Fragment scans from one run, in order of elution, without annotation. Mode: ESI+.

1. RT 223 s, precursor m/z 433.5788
93.0701	13
107.0472	11
131.0481	19
146.0739	10
150.0706	14
163.0721	12
187.1104	10
201.1310	12
205.0634	11
213.1265	12
225.0992	13
227.0255	13
231.1084	10
237.0742	13
245.1396	16
267.1390	12
283.2560	13
291.1179	13
307.1672	100
309.1694	16
325.1470	11
332.1256	16
342.1157	14
349.1788	20
349.2247	15
350.1883	13
351.1905	13
361.1769	22
362.1802	14
363.0554	13
380.2014	16
382.1045	17
385.1126	16
411.2102	16
413.2088	11
414.0916	13

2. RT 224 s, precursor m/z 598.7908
105.0661	64
109.0282	65
124.9997	64
138.0648	80
171.0662	77
184.0765	71
185.0780	55
209.0885	64
260.8618	64
283.1742	65
296.3313	86
309.1101	64
317.1364	62
344.1132	71
351.1869	67
365.8508	59
371.1478	65
382.1397	56
399.2523	73
402.2113	68
415.1573	68
452.1829	64
486.2125	68
487.1385	59
491.2263	56
509.1477	61
519.7516	59
530.2404	74
539.1926	56
563.6805	70
565.2877	70
571.1919	85
581.9881	59
593.3263	59
595.3391	55
596.3200	100

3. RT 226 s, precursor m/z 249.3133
95.0477	63
99.0435	70
107.0451	74
132.9698	35
133.0708	95
133.9535	68
155.0735	61
157.9906	61
160.9904	65
166.0528	77
171.1181	82
173.0912	79
174.1476	54
175.9955	74
177.0236	68
178.0123	84
179.0277	61
179.0836	86
191.1378	68
193.0071	21
198.9334	63
204.0816	67
210.0762	18
211.0347	58
215.1060	39
218.8246	82
220.0388	70
220.0712	84
227.0884	82
229.0607	79
247.0871	100
247.1434	75

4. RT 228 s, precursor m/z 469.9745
109.0656	68
111.0462	81
114.9179	65
133.0856	91
166.0863	74
210.1197	64
215.1266	64
219.1222	71
231.1237	68
243.1471	61
244.1534	78
254.1419	74
266.0672	75
281.1340	64
287.1838	78
303.0817	70
328.3154	67
331.8575	81
338.9330	75
346.2200	100
383.1983	68
427.2344	64
429.2311	72
432.2328	77
435.1807	71
438.2469	67
447.2974	84
453.2760	67
460.7946	93
461.9264	96
462.2513	65
465.9378	61
467.2537	99
467.9182	88
467.9626	72

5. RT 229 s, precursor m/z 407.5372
91.0564	67
138.0507	45
143.0601	48
159.1231	77
168.1102	65
181.0459	68
185.1078	78
194.0784	47
196.0735	55
202.0209	100
205.0550	60
212.9612	63
214.1561	55
216.9630	72
219.1369	62
225.1083	87
251.1334	72
252.1383	60
253.0996	48
258.9983	70
265.1499	75
312.1115	20
315.1379	80
317.2569	70
323.2344	28
347.2054	62
349.1543	75
366.1059	58
371.1555	53
389.0662	55
392.1842	30
398.1480	60
405.1853	63

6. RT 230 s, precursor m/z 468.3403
177.1086	100
188.1027	61
193.2203	53
199.1226	57
210.1154	56
215.1275	57
216.1316	73
219.1075	52
220.7952	81
225.8791	62
247.7727	52
251.1317	65
254.1420	69
265.1530	57
267.1620	53
277.1984	61
278.0835	51
291.1521	52
298.6717	84
302.1716	53
309.1942	62
319.9914	57
353.2032	58
361.1099	51
378.1988	74
408.9585	52
410.1382	52
419.6528	65
426.2277	58
442.2752	57
449.2609	51
451.2233	64
451.2698	56
465.2811	51

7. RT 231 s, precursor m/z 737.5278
171.1131	62
189.9023	56
226.9147	51
259.0655	51
319.1875	62
333.1671	74
339.1308	49
345.1288	49
367.2030	53
370.2094	70
393.0080	55
425.1562	62
444.1639	56
453.9827	70
454.1226	59
481.1895	51
492.9916	59
539.1788	52
539.3267	74
556.1955	49
569.6810	93
620.2438	53
637.3397	58
645.2494	63
649.3948	52
661.2765	52
670.7336	55
697.0791	66
700.2342	58
711.6464	100
718.2212	63
733.9548	73
734.4382	63
734.7312	59
734.9229	66
735.2523	53

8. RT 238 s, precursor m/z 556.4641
133.0871	76
135.1026	82
163.0772	67
177.1094	66
180.0781	76
199.1203	70
200.1278	73
221.1356	95
243.1564	69
269.1817	70
272.1798	84
316.8461	88
331.1093	100
333.9300	73
335.0943	82
359.9612	67
360.8714	91
375.2253	78
391.1878	76
402.9256	75
439.9220	78
532.2256	78
533.9849	79
536.1432	78
541.3658	67
548.3221	81
548.9932	73
550.6683	72
554.0093	88
554.2872	73

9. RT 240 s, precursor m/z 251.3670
153.0242	61
160.1057	44
175.0756	74
176.9681	65
177.0846	40
179.0278	67
184.0941	100
214.9193	78
229.0895	65
233.8414	25
249.1539	46

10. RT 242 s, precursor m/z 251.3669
110.1027	61
120.9756	94
147.9772	73
156.1084	55
163.9167	8
168.9883	47
170.0062	100
171.0870	92
189.1244	56
191.0224	32
191.1077	81
192.9852	53
193.9592	76
193.9925	34
197.1167	100
199.0234	81
207.1054	76
208.1144	65
212.0041	53
222.9464	69
233.0815	90
233.1484	66
235.1698	63
240.9403	61
249.1653	71

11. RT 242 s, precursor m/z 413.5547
139.1116	82
163.1128	68
173.0573	71
177.1588	63
247.0247	50
261.0706	66
263.1320	91
275.1220	75
299.7830	71
317.1363	63
351.9926	100
353.0460	63
361.1588	75
361.2382	25
361.8321	75
362.0819	66
376.2511	64
377.1585	54
377.2281	57
379.2284	52
379.2555	73
380.2558	59
381.2263	18
383.0736	73
386.7464	38
387.1182	73
393.2289	70
397.1561	64
397.2195	66
411.1579	59
411.2184	77
411.2990	73
411.3394	88

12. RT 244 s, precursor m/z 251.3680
137.0801	97
139.0084	100
154.0917	61
196.0429	86
209.9554	94

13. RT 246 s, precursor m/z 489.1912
124.0825	54
133.0845	88
137.0940	57
150.0683	41
166.0837	53
168.1050	61
177.0556	41
177.1124	47
181.0459	51
188.1026	40
190.0750	44
199.1132	40
221.1348	100
222.1422	50
243.1504	53
247.1311	46
250.8206	50
281.1740	44
287.1770	55
298.1629	42
300.8657	55
309.1886	83
324.1972	42
341.1968	43
382.8984	52
393.2210	43
467.2269	43
470.3455	56
473.2464	42
479.3061	50
481.2637	72
483.2778	56

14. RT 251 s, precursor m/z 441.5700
111.0818	83
139.0788	79
155.0960	96
162.0602	81
177.1086	94
188.1000	62
204.0051	66
221.1412	64
223.0891	57
239.1589	60
249.1808	57
261.2058	87
303.1234	83
304.3785	79
312.0764	100
325.1437	49
327.0766	83
331.2309	49
339.1199	77
341.1526	64
350.1812	66
351.0901	74
355.2213	53
367.2184	64
381.1915	55
385.1949	55
409.3086	70
410.1140	74
421.2233	49
422.1836	62
425.0579	83
425.2548	85
425.3081	72
439.2251	87
439.2679	68
439.5223	70

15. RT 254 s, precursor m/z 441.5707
115.0758	21
116.0681	82
121.1026	33
133.0824	72
135.1189	95
153.8548	10
187.0673	48
188.0645	100
190.9675	20
195.1303	54
204.0989	16
227.0527	64
233.1758	61
238.0833	61
245.0651	48
249.1431	54
261.1062	61
282.0588	70
291.1318	46
321.3808	21
377.0351	70
384.1960	62
391.1921	72
400.1274	66
423.2592	57
425.2917	49
439.2971	44

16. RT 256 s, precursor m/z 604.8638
117.0863	35
161.0613	38
199.1242	49
221.1316	43
243.1566	50
287.1763	39
296.7116	51
307.0953	36
325.1832	38
335.1310	36
339.8640	41
345.8759	43
373.2320	39
375.2169	41
379.4688	39
387.2146	38
400.2508	43
405.1694	36
427.7733	39
444.6674	43
529.1462	41
529.1920	35
548.0385	60
551.9716	39
588.3698	38
588.8476	39
598.8540	45
600.1089	76
600.3886	52
600.6031	38
602.8626	44
603.0776	39
603.3610	100

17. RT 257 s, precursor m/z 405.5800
125.0940	8
126.1031	8
133.0686	8
147.0542	7
171.1053	10
179.0013	7
193.0460	6
197.9471	7
199.8185	6
201.0521	7
216.1273	7
217.1451	7
227.1263	10
245.1401	19
245.2924	6
246.1427	6
259.0527	7
259.1552	6
275.9279	6
277.0095	6
279.0496	6
287.0759	7
309.0891	8
323.1879	8
330.2431	6
334.0646	7
348.2292	7
369.2274	37
370.2285	8
379.1394	6
386.1247	6
386.8834	6
387.2343	100
388.2354	15
389.2270	7
403.1415	7

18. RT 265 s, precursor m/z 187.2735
85.0592	84
127.0454	100
128.9880	84
132.0791	77
149.0611	82
155.0589	80
160.8014	20
169.0712	39
170.0842	77
185.1160	84

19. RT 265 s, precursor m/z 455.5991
91.0546	63
137.9783	60
152.0562	100
155.1010	62
177.1113	79
178.1161	66
185.1160	71
188.1027	66
191.7712	66
200.0324	57
219.1105	57
221.1340	84
221.1708	51
234.1125	97
236.7652	56
239.1268	68
240.1259	65
241.8709	72
243.0264	53
254.9196	60
265.1652	69
267.1133	57
269.1232	59
271.9537	54
290.7620	91
303.1338	57
309.1523	54
324.1151	63
339.1200	68
349.2177	57
377.2632	60
379.2404	53
412.1916	54
415.1170	69
425.1318	47
453.2415	76

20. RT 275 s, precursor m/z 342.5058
95.0886	43
103.0410	34
105.1335	40
107.0865	52
113.9178	43
126.0228	34
141.0897	43
161.0589	32
163.0825	38
165.0855	45
171.1002	47
172.1062	29
175.0786	36
182.1211	49
193.1540	35
200.1197	36
214.1446	50
223.1963	50
224.0054	35
228.1208	58
241.0827	30
249.1831	100
250.1743	41
267.1557	29
267.1987	40
268.1898	32
285.1143	31
299.1981	37
303.0301	40
307.1653	37
311.2232	35
323.1060	36
324.2208	62
325.6643	52
327.2387	42
340.1713	39

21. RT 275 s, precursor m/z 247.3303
129.8843	64
135.0057	96
157.0421	98
185.0755	11
187.1518	74
203.0516	64
234.0639	83
245.0997	100
245.1307	43
245.1930	49

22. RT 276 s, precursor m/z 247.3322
128.9385	70
131.0866	59
156.0666	36
156.9476	61
158.9804	48
161.0238	69
171.0484	89
187.0749	91
202.0722	67
205.0583	58
208.0318	58
208.1236	72
210.1288	100
210.1548	62
212.0539	67
220.1339	69
229.0570	69
245.1061	50
245.1341	61
245.2151	69

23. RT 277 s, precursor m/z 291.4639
110.0341	45
146.9943	30
160.1353	100
175.0340	29
205.1181	37
233.1459	28
239.9507	30
252.0915	35
273.2253	60
289.1422	40

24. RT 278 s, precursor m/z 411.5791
115.0375	92
133.9883	66
151.1182	22
168.0975	72
191.1272	64
206.9082	24
217.0775	100
217.1332	66
245.1152	24
261.0742	62
275.1984	72
282.1960	78
295.1889	92
319.0529	40
333.2148	54
348.9577	42
365.1096	22
368.2068	76
372.0687	56
375.2452	90
379.2484	84
387.2049	32
393.2222	76
393.2886	18
395.1530	64
395.2480	72
398.9070	62
409.2096	78
409.2486	32

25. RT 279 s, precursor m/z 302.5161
96.0512	2
97.9951	23
110.1048	18
125.0953	18
149.1071	14
156.9846	16
166.0937	16
168.9806	10
183.9808	18
184.1805	23
200.2011	16
211.0550	21
211.1013	19
211.2039	2
213.0511	30
226.2140	13
233.2426	11
234.2158	20
236.2327	19
237.0253	12
241.0948	17
249.2167	16
249.2403	17
252.1572	17
259.0110	20
265.2629	14
266.1255	20
266.2465	100
267.2494	19
268.1806	21
270.1455	16
271.1208	7
284.2614	16
296.9994	16
297.1777	12

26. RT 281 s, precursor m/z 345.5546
84.9399	49
161.0990	38
166.1220	48
167.1055	17
201.9302	41
226.2175	100
227.2173	43
227.9646	49
251.9674	7
296.1495	62
302.6971	22
304.7392	39
305.1804	38
305.2464	33
327.2057	50
343.1319	55
343.2081	95
343.2867	50

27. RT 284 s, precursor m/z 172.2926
101.0814	70
115.0331	57
126.1344	55
126.9580	50
128.1236	55
136.1012	84
142.1257	100
154.1288	45
162.0602	53
168.1412	47
170.1542	24
170.1853	72

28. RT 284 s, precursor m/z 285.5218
93.0683	17
123.0810	14
125.0932	18
131.0074	20
156.0986	17
173.1673	9
187.1680	7
197.0553	17
214.9954	14
229.9185	14
233.9785	18
237.0622	10
240.2305	100
240.9652	8
241.2298	27
242.7411	5
247.2313	20
249.1871	22
261.2444	17
271.1848	17
275.1651	14
283.1692	16
283.7017	6
284.0034	8

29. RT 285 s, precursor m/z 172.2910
107.8639	98
110.9749	86
130.0084	98
132.0013	100
168.1335	62

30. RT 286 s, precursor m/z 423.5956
133.9812	38
140.0659	45
145.9851	38
151.1083	41
184.0106	43
201.1961	24
262.0714	35
268.1612	37
279.1162	42
311.1808	32
329.9757	37
331.9554	13
333.1490	30
334.0429	20
335.1638	53
358.6943	41
365.9765	36
381.2381	37
384.1960	27
389.2036	42
389.6668	40
391.2747	37
393.2251	40
396.1696	37
399.0258	10
403.2375	46
405.2775	24
408.1140	50
409.2542	32
417.2070	21
420.2357	37
421.2171	80
421.2453	54
421.2908	100
421.9667	33

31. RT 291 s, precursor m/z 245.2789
76.9298	89
129.1122	86
147.1170	96
208.1031	100
223.0387	34
225.0606	57
243.1504	43

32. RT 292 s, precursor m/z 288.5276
133.1031	48
135.1143	62
142.0530	56
156.1011	84
156.8676	19
158.1159	60
166.9824	70
174.8100	52
182.9542	35
186.9857	51
211.8247	51
246.0846	51
259.1297	48
271.1930	57
273.1524	100
273.2173	67
286.2878	67

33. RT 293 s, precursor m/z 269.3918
106.0083	34
117.9295	22
135.0055	32
136.9706	27
140.1342	28
142.9102	35
152.1224	34
197.1502	18
198.0087	28
203.0911	27
215.0828	34
223.1294	100
224.1329	27
227.9588	31
229.0144	13
231.1327	28
233.2244	19
235.1332	31
243.1565	29
267.1131	20
267.1586	48

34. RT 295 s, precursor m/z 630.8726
132.9860	54
171.1365	62
172.1374	71
177.1191	59
186.0076	62
198.0928	62
249.0865	54
278.1896	72
339.2151	57
403.4012	70
405.2294	59
411.0612	61
411.1984	54
414.1486	72
432.9239	75
437.2437	62
442.2291	80
484.1224	52
487.2968	86
496.9709	52
520.2780	54
549.3852	52
558.0786	58
564.3091	72
594.6890	100
611.4019	55
612.3073	55
614.6676	62
619.3524	61
620.8733	65
627.8604	84
628.3447	71
628.3588	59
628.5358	78
628.8102	59
628.8701	55

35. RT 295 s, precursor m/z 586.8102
133.0892	47
172.1426	61
193.0875	50
195.1025	47
213.1092	53
233.0756	42
267.1489	56
269.1329	68
275.1684	53
309.1871	49
316.2797	64
318.1115	82
352.9115	71
353.2106	97
362.2297	74
373.1551	53
389.2232	50
401.0990	61
415.2425	49
421.1538	69
422.0893	54
441.2465	68
460.1969	54
485.0201	68
517.8123	71
520.7864	47
526.2122	72
527.9661	62
547.3214	47
567.3188	50
573.5624	58
575.8469	71
576.8355	72
583.3329	44
584.2870	58
585.2952	100

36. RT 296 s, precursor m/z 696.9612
118.0829	65
128.0857	87
135.0041	73
156.9473	100
165.0522	93
244.0415	67
281.0873	68
290.2193	67
295.9376	70
311.2264	72
338.2741	78
342.1828	65
364.2127	68
378.0285	73
379.1976	68
408.8417	72
409.1636	72
414.9142	77
427.2057	73
429.2188	98
440.2107	67
447.3016	70
448.1730	80
450.2137	82
480.5178	67
541.3755	77
580.6116	92
586.2724	78
633.4683	68
635.3675	67
678.3188	97
679.1844	67
692.3180	98
693.3662	78
693.9001	88
694.3715	85

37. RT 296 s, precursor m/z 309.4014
103.0490	33
107.0452	38
107.0844	43
127.0477	47
131.0568	47
137.0581	45
140.0636	33
141.0707	40
143.0506	45
153.1227	43
157.1044	44
158.0759	34
161.0588	35
161.1346	40
162.0678	44
163.0646	38
164.9525	39
165.0675	37
177.0609	54
178.0763	66
179.0812	37
190.1190	44
195.1220	53
203.0997	52
205.1490	45
225.9868	39
229.0927	38
231.0905	34
235.0753	88
255.1007	40
259.1072	38
265.0882	36
265.1530	50
267.1002	37
269.1362	40
307.1895	100

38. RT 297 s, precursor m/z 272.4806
91.0640	75
158.9651	61
180.0569	36
214.8729	30
215.1267	95
227.9829	42
233.9481	66
237.2062	56
248.9233	33
253.1471	100
256.1726	64

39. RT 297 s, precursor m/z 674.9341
132.0722	7
165.0573	6
226.0854	6
231.9168	6
316.2868	6
352.4110	7
354.9214	5
409.1717	5
428.2549	7
469.2375	7
483.2574	6
514.2016	5
553.2671	5
554.5875	10
563.3313	7
563.3644	6
592.3384	5
598.2067	5
599.7161	7
608.3313	6
608.8466	5
619.4268	6
631.4171	5
637.3399	8
642.7253	6
645.6034	7
665.4117	7
669.6266	8
671.2893	100
671.4019	9
672.2953	91
672.3958	12
672.9018	6
673.2946	27
673.3702	7
673.4010	11

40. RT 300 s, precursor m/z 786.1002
134.9986	24
236.1165	36
295.0860	27
353.0161	40
363.1617	25
427.1768	28
451.2231	26
496.3235	29
505.2587	27
510.1717	32
526.2988	27
535.2731	35
551.6443	34
628.3711	36
643.4667	24
665.1652	25
666.0737	24
684.7901	27
701.3560	27
715.5950	24
718.3950	27
726.3803	27
737.2247	32
739.3491	29
740.9133	34
754.4367	32
758.1954	31
760.4102	41
761.4034	31
770.3889	29
776.2421	27
782.4291	24
783.3643	27
783.6149	31
784.2554	24
784.4457	100

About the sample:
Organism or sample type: Homo sapiens
Mass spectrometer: maXis
Clinical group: healthy
Material: skin swab
Extract: ethanol-water (1:1)
Method: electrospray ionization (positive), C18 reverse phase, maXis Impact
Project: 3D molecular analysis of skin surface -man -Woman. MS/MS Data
